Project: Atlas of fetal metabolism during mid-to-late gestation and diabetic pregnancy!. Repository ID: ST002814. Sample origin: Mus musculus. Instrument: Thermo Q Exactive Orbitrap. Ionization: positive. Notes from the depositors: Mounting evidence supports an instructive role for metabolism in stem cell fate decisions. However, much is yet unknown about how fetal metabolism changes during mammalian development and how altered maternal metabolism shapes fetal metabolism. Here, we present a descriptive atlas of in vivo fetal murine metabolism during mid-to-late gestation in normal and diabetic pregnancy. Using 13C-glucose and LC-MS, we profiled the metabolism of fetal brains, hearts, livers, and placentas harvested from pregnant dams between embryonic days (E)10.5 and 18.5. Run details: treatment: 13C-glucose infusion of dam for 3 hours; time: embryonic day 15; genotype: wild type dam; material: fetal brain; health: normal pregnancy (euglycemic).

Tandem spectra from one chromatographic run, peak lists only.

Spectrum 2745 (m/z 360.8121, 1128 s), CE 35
m/z	Rel. Int.
160.9010	16
176.8749	100
176.9389	1

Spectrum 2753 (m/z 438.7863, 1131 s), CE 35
m/z	Rel. Int.
176.8165	1
176.8509	1
176.8749	100
176.9392	1

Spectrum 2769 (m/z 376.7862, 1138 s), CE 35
m/z	Rel. Int.
176.8131	2
176.8750	100

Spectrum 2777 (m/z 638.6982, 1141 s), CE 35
m/z	Rel. Int.
176.8144	2
176.8749	100
188.1514	2
247.0387	2
314.7862	12
399.3422	1
426.1710	2
443.0682	2

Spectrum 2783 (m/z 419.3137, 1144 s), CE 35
m/z	Rel. Int.
57.0706	18
71.0861	56
85.1015	51
149.0230	100

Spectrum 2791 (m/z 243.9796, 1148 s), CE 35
m/z	Rel. Int.
52.2966	70
52.4383	82
53.5147	99
59.7263	80
65.5235	68
65.9590	82
102.5076	88
103.6931	90
105.1008	78
132.3112	86
138.2023	85
141.7670	84
163.4650	100
213.6590	87

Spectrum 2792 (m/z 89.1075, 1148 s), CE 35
m/z	Rel. Int.
51.6935	2
53.7224	2
63.9813	2
65.1110	2
72.0813	100
74.2581	2

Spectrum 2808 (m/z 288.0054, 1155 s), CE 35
m/z	Rel. Int.
56.9702	31
119.0857	38
131.1642	38
134.9082	34
238.0635	41
242.1386	34
243.9806	100

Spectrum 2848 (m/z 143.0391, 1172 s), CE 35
m/z	Rel. Int.
78.9977	2
97.0076	15
101.8532	2
120.0235	100
143.0401	3

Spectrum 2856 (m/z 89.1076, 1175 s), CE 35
m/z	Rel. Int.
72.0813	100
77.1376	2

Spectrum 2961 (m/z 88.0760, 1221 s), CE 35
m/z	Rel. Int.
50.8438	11
61.8567	12
65.7228	12
72.0812	100
73.0846	28

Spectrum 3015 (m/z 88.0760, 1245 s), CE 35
m/z	Rel. Int.
56.8547	15
59.5900	20
72.0812	100

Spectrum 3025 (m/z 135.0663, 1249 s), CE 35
m/z	Rel. Int.
59.9398	85
63.1262	84
71.1957	86
81.1718	100

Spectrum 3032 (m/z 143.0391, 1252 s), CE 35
m/z	Rel. Int.
81.9598	2
97.0078	15
97.1014	2
98.0601	2
102.0132	3
111.8569	2
120.0235	100
120.0576	2
122.0278	2
143.0395	2

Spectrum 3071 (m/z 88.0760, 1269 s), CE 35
m/z	Rel. Int.
56.0454	15
61.5402	16
65.7237	15
72.0813	100
79.3526	14

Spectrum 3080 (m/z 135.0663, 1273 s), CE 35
m/z	Rel. Int.
51.3712	93
62.2073	100
62.4519	89
63.8631	91

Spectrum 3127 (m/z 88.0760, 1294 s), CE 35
m/z	Rel. Int.
58.7118	14
65.1958	13
72.0812	100
73.0847	17
85.3983	13

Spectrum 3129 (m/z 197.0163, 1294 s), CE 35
m/z	Rel. Int.
68.8785	3
118.9618	4
132.9661	6
150.9761	9
156.8121	4
168.9869	5
174.0006	100
174.9848	97
192.0104	8

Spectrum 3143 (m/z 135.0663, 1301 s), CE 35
m/z	Rel. Int.
61.5295	68
66.5961	78
74.2400	70
76.4068	82
86.6335	74
91.2877	100
97.6940	82

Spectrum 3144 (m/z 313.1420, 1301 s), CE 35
m/z	Rel. Int.
60.9401	2
91.0295	3
91.0545	100
101.9545	2
144.9280	2
149.0229	43
155.9563	2
176.0257	3
176.1069	3
187.9070	2
193.1337	4
221.1290	2
239.1386	3

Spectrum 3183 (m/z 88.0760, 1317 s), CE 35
m/z	Rel. Int.
54.3965	20
54.8623	16
57.9332	18
66.7700	21
72.0813	100
76.4827	19

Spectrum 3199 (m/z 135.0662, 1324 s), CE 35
m/z	Rel. Int.
56.0017	68
57.4440	66
58.2154	67
69.9627	73
72.3288	67
75.9556	60
79.5089	58
86.6322	70
89.4570	77
91.2864	100
101.5861	75

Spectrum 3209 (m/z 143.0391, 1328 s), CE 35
m/z	Rel. Int.
97.0077	13
98.0602	3
120.0236	100
143.0391	2

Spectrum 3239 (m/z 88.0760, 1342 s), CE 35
m/z	Rel. Int.
61.9101	11
65.3241	12
72.0814	100
78.5680	12

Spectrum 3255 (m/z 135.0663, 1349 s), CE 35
m/z	Rel. Int.
53.7232	79
54.7984	95
56.7891	93
56.9031	100
71.0508	89
77.5865	81
82.7170	81
102.8825	91
108.1580	87

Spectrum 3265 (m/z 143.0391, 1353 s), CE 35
m/z	Rel. Int.
97.0079	16
102.0133	5
102.0227	3
120.0235	100
135.0238	3
143.0400	5

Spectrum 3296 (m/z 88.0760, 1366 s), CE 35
m/z	Rel. Int.
58.9874	11
71.9187	15
72.0813	100
78.0406	14
82.0692	13
82.0992	11

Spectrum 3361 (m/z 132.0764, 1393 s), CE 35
m/z	Rel. Int.
86.0519	29
86.0604	39
86.0972	100
90.0558	44
132.0765	64

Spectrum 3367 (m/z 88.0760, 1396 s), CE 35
m/z	Rel. Int.
50.8606	10
57.8583	12
63.7548	11
66.8942	11
70.3673	11
72.0812	100
79.3432	12

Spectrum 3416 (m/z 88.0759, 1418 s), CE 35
m/z	Rel. Int.
51.6730	15
60.4410	14
72.0813	100

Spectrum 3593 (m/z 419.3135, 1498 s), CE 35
m/z	Rel. Int.
57.0706	26
71.0862	53
85.1018	31
149.0231	100

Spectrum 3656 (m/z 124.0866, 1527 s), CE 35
m/z	Rel. Int.
83.0605	3
124.0867	100

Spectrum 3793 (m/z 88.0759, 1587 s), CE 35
m/z	Rel. Int.
52.3120	10
58.4804	13
72.0813	100
79.3203	12

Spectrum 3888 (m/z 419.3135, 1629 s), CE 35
m/z	Rel. Int.
57.0706	21
71.0860	57
85.1015	38
149.0231	100
